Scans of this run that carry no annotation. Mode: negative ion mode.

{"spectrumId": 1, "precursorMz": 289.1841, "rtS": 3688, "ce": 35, "MZ": [273.1219, 271.1908], "int": [32, 999]}

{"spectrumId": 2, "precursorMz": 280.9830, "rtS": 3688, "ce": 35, "MZ": [265.0691, 263.0271, 261.2083, 239.1403, 237.0836, 234.9787, 221.1571, 218.9517, 218.1761, 194.9708, 193.2235, 183.0656, 97.0137], "int": [999, 853, 51, 78, 856, 74, 90, 26, 56, 20, 77, 35, 30]}

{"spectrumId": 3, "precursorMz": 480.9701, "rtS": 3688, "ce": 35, "MZ": [463.0915, 462.3640, 461.2552, 452.3816, 445.0854, 444.1562, 441.4666, 437.4359, 435.2492, 425.0711, 418.7182, 412.8511, 407.0769, 406.3457, 404.7164, 401.3445, 393.2416, 381.2245, 379.9430, 378.0152, 331.2335, 321.1422, 319.3136, 307.3069, 281.1422, 274.1606, 245.2061, 169.1417], "int": [860, 233, 283, 177, 246, 231, 325, 208, 893, 185, 201, 196, 142, 155, 130, 999, 102, 136, 104, 343, 400, 100, 94, 135, 244, 123, 125, 533]}

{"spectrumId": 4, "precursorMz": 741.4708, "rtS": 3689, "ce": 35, "MZ": [723.0568, 721.4321, 702.8516, 699.2487, 696.0186, 694.9371, 683.2379, 679.4913, 676.3738, 662.5983, 657.3598, 638.2142, 636.8983, 630.7268, 613.6546, 612.1888, 556.4155, 505.3228, 279.1854, 277.0802, 253.2843], "int": [116, 112, 27, 64, 60, 23, 90, 53, 32, 54, 213, 32, 113, 109, 40, 34, 61, 999, 80, 207, 36]}

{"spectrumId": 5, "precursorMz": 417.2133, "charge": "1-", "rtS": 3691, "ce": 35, "MZ": [401.9717, 400.9118, 399.2283, 397.7206, 374.9707, 373.3035, 371.8858, 370.9006, 363.0397, 359.3806, 357.2128, 353.1337, 348.7927, 345.2918, 318.3768, 303.0544, 301.2401, 295.1016, 290.2524, 269.2173, 261.2464, 257.2400, 248.8480, 247.1281, 187.0753, 173.2034, 167.1883, 125.1541], "int": [74, 52, 247, 34, 32, 142, 47, 199, 47, 56, 86, 147, 135, 50, 106, 49, 39, 53, 44, 46, 708, 65, 36, 999, 852, 429, 66, 94]}

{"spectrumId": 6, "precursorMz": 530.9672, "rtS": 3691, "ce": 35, "MZ": [513.5731, 512.9128, 511.0955, 500.5587, 495.8442, 495.1118, 493.2894, 491.0057, 486.9454, 486.0709, 485.0328, 473.4238, 472.4145, 471.3846, 470.5034, 469.1230, 458.6786, 434.5015, 411.1996, 386.9129, 384.1273, 383.3640, 331.0167, 316.7786, 301.1035, 284.8880, 281.1629, 169.1085], "int": [610, 668, 277, 111, 166, 121, 207, 119, 198, 180, 118, 107, 163, 451, 279, 206, 233, 291, 102, 141, 227, 174, 999, 210, 123, 118, 626, 102]}

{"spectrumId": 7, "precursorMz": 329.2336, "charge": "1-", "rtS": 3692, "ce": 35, "MZ": [311.2413, 309.1802, 301.2346, 292.6957, 287.1658, 286.0736, 285.1956, 271.1679, 269.2207, 267.1473, 247.1970, 241.2475, 229.7703, 229.0602, 225.1376, 211.2656, 209.1350, 205.1546, 201.0814, 199.1810, 185.8743, 185.1757, 171.1056, 157.0661, 139.0704], "int": [787, 237, 42, 26, 22, 29, 191, 20, 30, 56, 44, 31, 21, 999, 38, 544, 62, 26, 39, 42, 25, 36, 548, 21, 22]}

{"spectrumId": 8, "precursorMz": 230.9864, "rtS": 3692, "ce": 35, "MZ": [214.9894, 213.0488, 212.0171, 187.0426, 172.9331, 171.0357, 169.0119, 157.1370, 153.0787, 146.8361, 131.1438, 126.9338, 124.9002, 115.0134, 88.8984, 69.0277], "int": [78, 999, 39, 225, 216, 166, 150, 90, 48, 33, 97, 30, 49, 46, 40, 27]}

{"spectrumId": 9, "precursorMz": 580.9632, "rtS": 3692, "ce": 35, "MZ": [563.1119, 560.8741, 558.3784, 545.1251, 537.6773, 536.4911, 535.3679, 534.2994, 523.5331, 505.2648, 501.6000, 496.9263, 494.3223, 492.2617, 485.2313, 484.4114, 433.4172, 430.9803, 395.3938, 381.2308, 353.1340, 330.8570, 319.0880, 228.1719, 221.9253, 219.1637, 218.0851, 217.2486], "int": [772, 527, 294, 281, 209, 164, 636, 738, 331, 470, 176, 519, 179, 160, 354, 197, 241, 397, 192, 218, 184, 999, 113, 108, 116, 171, 136, 223]}

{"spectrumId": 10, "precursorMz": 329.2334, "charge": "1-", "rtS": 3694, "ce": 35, "MZ": [311.9286, 311.2072, 309.3077, 294.3001, 293.2905, 290.9980, 285.1613, 283.1346, 267.1227, 241.2121, 229.2452, 211.1392, 201.0887, 199.1045, 195.1507, 183.0106, 181.0174, 171.0937, 143.1325, 121.0369, 99.1215], "int": [24, 999, 154, 23, 517, 60, 238, 102, 35, 30, 966, 540, 53, 70, 26, 38, 42, 625, 20, 20, 21]}

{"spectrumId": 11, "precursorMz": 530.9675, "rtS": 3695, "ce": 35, "MZ": [513.7873, 513.0405, 500.2949, 494.8342, 491.3779, 486.8651, 485.2958, 484.0334, 472.2058, 471.1263, 469.7554, 463.0330, 459.2842, 458.5063, 457.1837, 447.2092, 443.1583, 438.6570, 435.3566, 414.6723, 381.0698, 345.4072, 330.9005, 295.1775, 280.8459, 235.0580, 223.1547, 210.9055], "int": [97, 999, 111, 105, 83, 401, 169, 220, 58, 112, 133, 63, 160, 80, 81, 65, 61, 98, 121, 65, 202, 122, 70, 86, 213, 76, 62, 76]}

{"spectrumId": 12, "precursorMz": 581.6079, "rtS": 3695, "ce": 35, "MZ": [564.8054, 563.6608, 561.2413, 559.3031, 549.2032, 537.3922, 536.5436, 535.0408, 530.7139, 523.0279, 518.9063, 512.8118, 501.3409, 498.1726, 462.1294, 437.3935, 433.2733, 397.1505, 391.2678, 380.7413, 352.8394, 331.3045, 327.2546, 315.2206, 273.8732, 268.9581, 219.1625, 204.2578], "int": [175, 982, 999, 260, 289, 828, 260, 841, 703, 684, 674, 255, 953, 167, 383, 235, 237, 190, 155, 155, 422, 287, 256, 242, 336, 906, 404, 362]}

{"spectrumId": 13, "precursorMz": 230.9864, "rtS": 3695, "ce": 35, "MZ": [213.0360, 212.1282, 195.0642, 193.9991, 186.9688, 184.9568, 172.0892, 171.1655, 168.0976, 163.1408, 96.9907], "int": [999, 244, 40, 52, 425, 209, 114, 75, 106, 40, 63]}

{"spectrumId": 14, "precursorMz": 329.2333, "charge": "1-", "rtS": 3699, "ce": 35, "MZ": [311.3160, 309.3127, 293.2547, 291.2697, 285.1259, 275.1256, 267.1573, 265.2321, 249.3030, 229.1754, 211.2173, 209.2532, 199.0983, 193.1584, 183.1498, 171.1584, 165.1711, 139.1378, 124.9059], "int": [999, 134, 575, 76, 146, 24, 26, 29, 25, 946, 439, 31, 46, 28, 40, 671, 24, 34, 26]}

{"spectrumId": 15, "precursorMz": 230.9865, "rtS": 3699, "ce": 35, "MZ": [215.1092, 213.2639, 212.0609, 185.0143, 173.1528, 171.1001, 169.0738, 159.0398, 145.0646, 143.0072], "int": [31, 999, 83, 102, 63, 45, 358, 85, 40, 197]}

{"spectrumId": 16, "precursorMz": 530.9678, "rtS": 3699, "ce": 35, "MZ": [521.9047, 514.7906, 513.1688, 511.9933, 495.5839, 494.6042, 493.9649, 493.0314, 488.3358, 484.2905, 475.1220, 470.0454, 459.5320, 457.4194, 445.8002, 435.1964, 429.1877, 427.5182, 425.3584, 399.1129, 394.2451, 385.1118, 331.0623, 280.8483, 269.1267, 257.2395, 218.9254, 177.8364], "int": [145, 473, 952, 790, 164, 310, 701, 132, 239, 402, 454, 239, 307, 382, 132, 676, 110, 258, 359, 154, 589, 154, 999, 409, 401, 173, 232, 252]}

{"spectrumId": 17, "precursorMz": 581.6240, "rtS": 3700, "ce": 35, "MZ": [571.9162, 566.2140, 563.8098, 563.0400, 561.5447, 545.5947, 541.2686, 538.4910, 537.0571, 536.0816, 535.3393, 525.2426, 519.4063, 513.8559, 511.6513, 501.4393, 493.3924, 475.2219, 466.1826, 452.0644, 431.3075, 418.6793, 380.9421, 364.7723, 331.0199, 311.3066, 281.1202, 223.8749], "int": [332, 150, 814, 399, 842, 999, 133, 464, 691, 437, 531, 261, 245, 697, 174, 407, 116, 340, 282, 202, 106, 128, 309, 162, 265, 162, 150, 521]}

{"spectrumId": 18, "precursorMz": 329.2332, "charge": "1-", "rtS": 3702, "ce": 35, "MZ": [314.0502, 313.0621, 312.2627, 311.2823, 298.0895, 294.9875, 294.2327, 293.3273, 292.3295, 286.9745, 286.2218, 284.7869, 283.7752, 234.9783, 230.1949, 229.1915, 212.2391, 211.2214, 199.0677, 193.0657, 185.1282, 172.0922, 171.0646, 167.9737, 167.0518, 156.9868, 126.1362, 124.9448], "int": [35, 45, 999, 325, 55, 54, 505, 184, 123, 65, 107, 84, 65, 99, 695, 599, 501, 297, 50, 58, 67, 340, 495, 36, 61, 87, 33, 60]}

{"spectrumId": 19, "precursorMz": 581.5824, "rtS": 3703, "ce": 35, "MZ": [570.7830, 564.4297, 563.6973, 562.7322, 562.0652, 560.5634, 549.4578, 545.2929, 537.3931, 535.3952, 534.2936, 523.6347, 523.0101, 517.8935, 512.7220, 489.3463, 483.2311, 453.2321, 449.3453, 430.0156, 415.2264, 395.3600, 381.1340, 311.0126, 231.1715, 219.2739, 205.9639, 168.8641], "int": [232, 116, 262, 172, 135, 141, 131, 158, 441, 307, 93, 96, 192, 217, 237, 191, 104, 98, 109, 131, 166, 232, 999, 109, 103, 151, 175, 115]}

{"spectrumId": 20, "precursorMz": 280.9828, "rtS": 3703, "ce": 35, "MZ": [265.1033, 264.1084, 263.1676, 261.0822, 253.1842, 239.1492, 237.1149, 235.1348, 182.8805, 179.0246], "int": [999, 23, 805, 31, 41, 32, 679, 110, 26, 48]}

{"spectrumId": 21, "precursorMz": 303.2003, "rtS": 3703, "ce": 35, "MZ": [285.2924, 259.0045, 256.9893], "int": [999, 27, 29]}

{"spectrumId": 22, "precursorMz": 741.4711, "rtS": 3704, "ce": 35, "MZ": [723.2919, 710.0994, 697.0972, 695.2679, 677.0265, 673.6214, 673.0115, 637.1404, 631.2245, 610.9778, 505.2976, 475.2384, 463.0241, 400.8299, 277.3463], "int": [222, 36, 24, 102, 88, 46, 77, 149, 40, 31, 999, 20, 39, 54, 198]}

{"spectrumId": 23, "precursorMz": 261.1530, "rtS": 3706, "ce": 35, "MZ": [245.1135, 243.1896], "int": [30, 999]}

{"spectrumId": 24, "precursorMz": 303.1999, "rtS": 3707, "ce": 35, "MZ": [287.1032, 285.2554, 257.0170, 241.0909], "int": [31, 999, 23, 33]}

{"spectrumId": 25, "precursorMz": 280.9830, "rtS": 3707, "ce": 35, "MZ": [265.0634, 263.0882, 261.1769, 237.2014, 235.0160, 219.1956, 195.1990, 115.0533], "int": [937, 999, 27, 760, 169, 57, 40, 34]}

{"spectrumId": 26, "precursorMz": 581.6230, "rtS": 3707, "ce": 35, "MZ": [563.5714, 561.0681, 547.7173, 546.3259, 538.2508, 535.2784, 523.4445, 521.9685, 519.8885, 501.2556, 498.5552, 497.4809, 496.8631, 485.2042, 480.4728, 473.8731, 455.2278, 407.4752, 387.3550, 380.9868, 379.0330, 375.4454, 357.0444, 331.0553, 319.2285, 281.1736, 252.9688, 187.2114], "int": [999, 400, 127, 105, 96, 839, 87, 123, 230, 351, 96, 75, 276, 204, 73, 73, 131, 57, 211, 652, 309, 73, 133, 575, 153, 127, 56, 90]}

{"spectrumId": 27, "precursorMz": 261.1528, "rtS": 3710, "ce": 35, "MZ": [245.3112, 243.1881], "int": [30, 999]}

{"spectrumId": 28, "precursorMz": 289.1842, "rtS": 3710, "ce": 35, "MZ": [273.1324, 271.2882, 245.1365], "int": [31, 999, 33]}

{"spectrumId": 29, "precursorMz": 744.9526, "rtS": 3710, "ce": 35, "MZ": [735.3989, 727.5062, 726.5666, 704.9795, 702.2841, 699.7036, 698.5910, 681.0060, 671.8737, 664.9700, 509.2410, 508.3625, 507.4784, 491.3625, 479.3519, 468.3743, 467.0089, 431.0796, 413.1061, 279.3338, 276.9916], "int": [33, 36, 113, 57, 46, 146, 65, 999, 47, 42, 64, 485, 602, 58, 34, 23, 21, 31, 30, 26, 35]}

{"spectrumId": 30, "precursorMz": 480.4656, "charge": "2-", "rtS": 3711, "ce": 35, "MZ": [471.7348, 465.6253, 462.9730, 462.1521, 461.0781, 457.2337, 437.5424, 435.1905, 434.5724, 418.4713, 414.8007, 413.3268, 412.1541, 405.0709, 385.2145, 366.4299, 345.3858, 331.1985, 311.2523, 281.2107, 266.9415, 244.9626, 241.0971, 231.2944, 208.9400, 199.1216, 168.8708, 166.9180], "int": [366, 140, 502, 406, 447, 478, 564, 999, 813, 675, 281, 482, 511, 241, 339, 264, 159, 444, 220, 552, 444, 342, 138, 369, 196, 159, 336, 297]}

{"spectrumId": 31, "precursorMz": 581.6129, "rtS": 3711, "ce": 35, "MZ": [563.5223, 561.0330, 554.2859, 549.4525, 545.2507, 538.5515, 537.2570, 536.2720, 529.9105, 523.5362, 522.0967, 518.9595, 513.1716, 511.5925, 505.2772, 502.4756, 485.0275, 481.4768, 475.0356, 445.1072, 437.1961, 381.0569, 353.1026, 351.0284, 331.0272, 319.1741, 280.9977, 244.0374], "int": [400, 306, 138, 120, 130, 202, 999, 319, 139, 448, 106, 289, 425, 219, 190, 146, 408, 212, 170, 401, 231, 927, 354, 200, 612, 208, 232, 166]}

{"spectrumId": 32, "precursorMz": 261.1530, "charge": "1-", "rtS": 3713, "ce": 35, "MZ": [243.1719], "int": [999]}

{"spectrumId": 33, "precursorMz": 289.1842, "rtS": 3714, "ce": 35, "MZ": [273.1059, 271.1984], "int": [23, 999]}

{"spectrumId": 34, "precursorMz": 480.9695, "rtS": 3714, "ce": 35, "MZ": [471.8019, 464.3764, 463.2369, 462.1134, 447.4352, 445.2671, 444.2793, 443.4210, 437.0817, 435.2916, 434.4165, 423.4968, 413.2717, 411.8205, 394.8852, 384.8982, 382.2127, 375.3846, 370.7330, 344.9617, 331.0060, 281.0522, 267.3344, 227.1650, 225.0245, 200.0590, 195.0649, 169.0710], "int": [331, 142, 812, 466, 100, 245, 162, 103, 775, 265, 514, 80, 287, 86, 128, 131, 263, 217, 74, 99, 999, 971, 75, 88, 91, 114, 114, 296]}

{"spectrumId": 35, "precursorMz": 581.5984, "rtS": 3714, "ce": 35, "MZ": [573.0118, 564.2980, 561.3574, 551.1675, 547.1733, 546.3144, 537.6532, 535.1395, 519.3246, 507.9152, 501.4802, 494.8896, 485.2835, 472.5543, 451.2816, 450.2429, 436.2726, 429.2211, 417.0305, 409.0965, 381.2665, 336.8986, 333.1319, 319.0466, 286.2411, 280.9677, 226.1005, 182.1516], "int": [135, 90, 126, 579, 144, 108, 531, 999, 280, 506, 992, 130, 361, 218, 223, 355, 99, 123, 223, 122, 158, 161, 81, 396, 162, 114, 108, 135]}

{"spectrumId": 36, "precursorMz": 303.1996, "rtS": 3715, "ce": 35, "MZ": [287.2570, 285.1766, 258.9194], "int": [21, 999, 26]}

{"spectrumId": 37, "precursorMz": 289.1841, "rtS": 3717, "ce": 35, "MZ": [273.2894, 271.1890], "int": [42, 999]}

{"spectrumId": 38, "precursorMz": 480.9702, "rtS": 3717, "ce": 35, "MZ": [462.9698, 461.1677, 445.0617, 442.2406, 438.2322, 437.2197, 435.4145, 434.0871, 421.2831, 420.3117, 419.2871, 414.7843, 413.0309, 384.3730, 379.2213, 376.1568, 363.9449, 357.2916, 331.0984, 323.9563, 323.2555, 315.8397, 285.1999, 280.8466, 245.2182, 219.0643, 169.1662, 166.8592], "int": [475, 373, 234, 354, 53, 552, 999, 73, 164, 62, 365, 156, 264, 117, 225, 62, 106, 95, 400, 418, 68, 67, 73, 635, 142, 62, 437, 125]}

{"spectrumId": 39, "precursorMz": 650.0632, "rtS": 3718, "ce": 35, "MZ": [632.2206, 631.5779, 627.9988, 616.9601, 611.1334, 606.2910, 604.4489, 591.8695, 589.9042, 586.0869, 569.9645, 569.3557, 553.7232, 518.3779, 517.3724, 501.9281, 491.3791, 462.9794, 457.3924, 387.1684, 385.1845, 379.3948, 359.1282, 337.1526, 255.0549, 242.8716, 230.8238, 223.9548], "int": [198, 70, 54, 54, 59, 80, 999, 325, 102, 54, 185, 43, 110, 393, 96, 49, 96, 80, 49, 83, 102, 105, 82, 228, 91, 64, 243, 67]}

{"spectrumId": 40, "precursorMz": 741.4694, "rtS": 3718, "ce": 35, "MZ": [726.4559, 723.5146, 722.9113, 706.0374, 705.0198, 697.7964, 695.5707, 694.3528, 680.9803, 673.5090, 657.3322, 635.4522, 630.7881, 593.2676, 523.3127, 505.3729, 487.3109, 468.4087, 465.4576, 413.3665, 359.0481, 277.2017], "int": [40, 36, 35, 57, 24, 60, 176, 55, 81, 32, 49, 40, 32, 23, 34, 999, 22, 34, 25, 30, 102, 57]}

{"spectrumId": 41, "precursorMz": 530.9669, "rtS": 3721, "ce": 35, "MZ": [515.1662, 513.1207, 510.6951, 508.4227, 498.2375, 491.9125, 487.0937, 486.2371, 485.0894, 484.1718, 468.9849, 468.3629, 467.1104, 462.9647, 458.6691, 448.3018, 441.4460, 435.3309, 385.1356, 381.0270, 372.8932, 357.3265, 348.0866, 331.0671, 311.0789, 281.0197, 269.0621, 168.9806], "int": [122, 137, 101, 127, 100, 49, 93, 300, 894, 118, 44, 103, 84, 208, 49, 142, 94, 97, 58, 124, 60, 45, 119, 172, 58, 999, 202, 84]}

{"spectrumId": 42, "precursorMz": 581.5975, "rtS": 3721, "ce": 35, "MZ": [564.4774, 563.7155, 561.1376, 544.4506, 537.4211, 535.9401, 535.3128, 534.6242, 533.0035, 523.6193, 505.3600, 477.4644, 461.3389, 453.2724, 446.7915, 431.1377, 425.2310, 406.9967, 381.0256, 366.9424, 341.2787, 331.1715, 319.0825, 281.3344, 269.3084, 260.9669, 259.1105, 230.9393], "int": [243, 999, 117, 246, 82, 322, 632, 332, 97, 305, 97, 246, 134, 100, 126, 82, 89, 133, 82, 126, 111, 750, 90, 233, 231, 165, 82, 334]}

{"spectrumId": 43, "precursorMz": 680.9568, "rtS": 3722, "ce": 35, "MZ": [663.6263, 662.1125, 661.2015, 649.1608, 638.2364, 637.1177, 634.5978, 624.3629, 620.9001, 618.6985, 616.8071, 600.4822, 593.9138, 591.2020, 589.9343, 563.3232, 557.3235, 542.4929, 536.9564, 510.8188, 493.5901, 491.1445, 481.2643, 467.2193, 435.1540, 350.3253, 331.1000, 259.0336], "int": [481, 999, 135, 111, 96, 222, 719, 115, 90, 358, 120, 69, 178, 109, 93, 439, 139, 322, 378, 162, 67, 76, 116, 98, 99, 292, 184, 102]}

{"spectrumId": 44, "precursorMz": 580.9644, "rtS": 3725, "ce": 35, "MZ": [563.2161, 562.3064, 560.9366, 540.9583, 538.8051, 537.1177, 534.9709, 517.0087, 507.0052, 503.1230, 501.3474, 495.6605, 493.4210, 484.2122, 469.7078, 452.9676, 447.2620, 445.5084, 431.8104, 420.9426, 410.0724, 403.1965, 381.0921, 345.1202, 331.1297, 280.9820, 243.1546, 221.9831], "int": [466, 115, 93, 98, 92, 275, 999, 62, 74, 148, 358, 58, 97, 134, 67, 132, 58, 111, 320, 91, 198, 108, 382, 89, 62, 80, 84, 84]}

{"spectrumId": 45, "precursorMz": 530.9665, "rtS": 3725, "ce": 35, "MZ": [528.6965, 513.4708, 512.2866, 511.1419, 494.4733, 489.1168, 487.2505, 486.2897, 485.1911, 472.2813, 468.1791, 467.1445, 446.8702, 443.5102, 441.0746, 431.2758, 428.9687, 426.8960, 381.1995, 371.2858, 365.2298, 350.0672, 330.9582, 298.9489, 295.1130, 281.0553, 268.7106, 169.0835], "int": [59, 316, 54, 232, 75, 77, 47, 54, 330, 91, 83, 145, 102, 107, 50, 95, 86, 213, 86, 47, 71, 50, 283, 155, 143, 999, 83, 166]}

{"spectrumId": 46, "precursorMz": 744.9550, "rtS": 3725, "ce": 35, "MZ": [726.4111, 724.9371, 723.6548, 701.1077, 700.3030, 684.1345, 682.8663, 681.0627, 659.5871, 654.4785, 653.7306, 622.6033, 509.5751, 508.4803, 507.3909, 484.5236, 415.4890, 414.1912, 411.8191, 340.3164, 292.3423, 279.2419, 275.1563, 273.1865, 255.2931], "int": [46, 146, 28, 112, 57, 44, 35, 999, 58, 25, 48, 42, 57, 612, 580, 34, 22, 26, 20, 20, 53, 35, 29, 26, 33]}

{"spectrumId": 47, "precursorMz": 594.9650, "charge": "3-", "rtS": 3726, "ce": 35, "MZ": [896.5379, 612.8295, 575.9354, 574.8291, 572.3602, 567.7357, 558.5256, 550.6438, 549.2513, 548.2944, 535.1772, 534.1767, 531.0549, 527.3504, 515.6077, 506.0448, 490.7130, 407.3095, 391.6885, 283.0615, 269.1155], "int": [37, 22, 20, 90, 34, 42, 42, 59, 69, 30, 68, 36, 999, 34, 24, 24, 31, 30, 24, 53, 20]}

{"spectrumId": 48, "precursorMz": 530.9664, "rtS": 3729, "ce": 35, "MZ": [513.4799, 512.3102, 511.2089, 503.0877, 500.6606, 495.2449, 493.8011, 491.0723, 486.1343, 485.3666, 473.1626, 471.4296, 468.8303, 435.1929, 434.2209, 433.2463, 398.7795, 395.3707, 382.0164, 381.0919, 332.1384, 331.1798, 281.1082, 268.9218, 260.2582, 251.1994, 219.1858, 161.1496], "int": [999, 142, 157, 102, 142, 220, 314, 284, 88, 353, 173, 67, 126, 110, 376, 228, 140, 115, 185, 136, 85, 120, 348, 173, 148, 113, 69, 63]}

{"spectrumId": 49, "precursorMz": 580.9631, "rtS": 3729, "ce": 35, "MZ": [562.3564, 561.2733, 556.9425, 544.3183, 542.4772, 537.1688, 536.4427, 534.7833, 524.1215, 522.8880, 519.0385, 513.0779, 507.7946, 501.1401, 497.3150, 493.4665, 487.5596, 483.9191, 478.9235, 477.2368, 466.2040, 380.8781, 367.1691, 333.0472, 330.9520, 269.0561, 227.0855, 222.0245], "int": [581, 239, 240, 263, 197, 370, 349, 999, 294, 304, 142, 423, 446, 239, 187, 309, 197, 173, 451, 201, 321, 582, 234, 176, 296, 206, 150, 332]}

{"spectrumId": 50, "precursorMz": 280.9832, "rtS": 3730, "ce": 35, "MZ": [266.0261, 265.1127, 264.1433, 263.1510, 250.8331, 236.9553, 234.9338, 222.7525, 195.0352], "int": [55, 999, 47, 496, 30, 468, 47, 29, 35]}

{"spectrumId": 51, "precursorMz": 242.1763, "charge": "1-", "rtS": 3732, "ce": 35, "MZ": [225.1044, 198.2681, 181.2226], "int": [999, 25, 685]}

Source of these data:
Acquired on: LTQ-FT (Thermo Fisher Scientific)
Sample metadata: blank injection
Dataset: LC-MS analysis of parsley
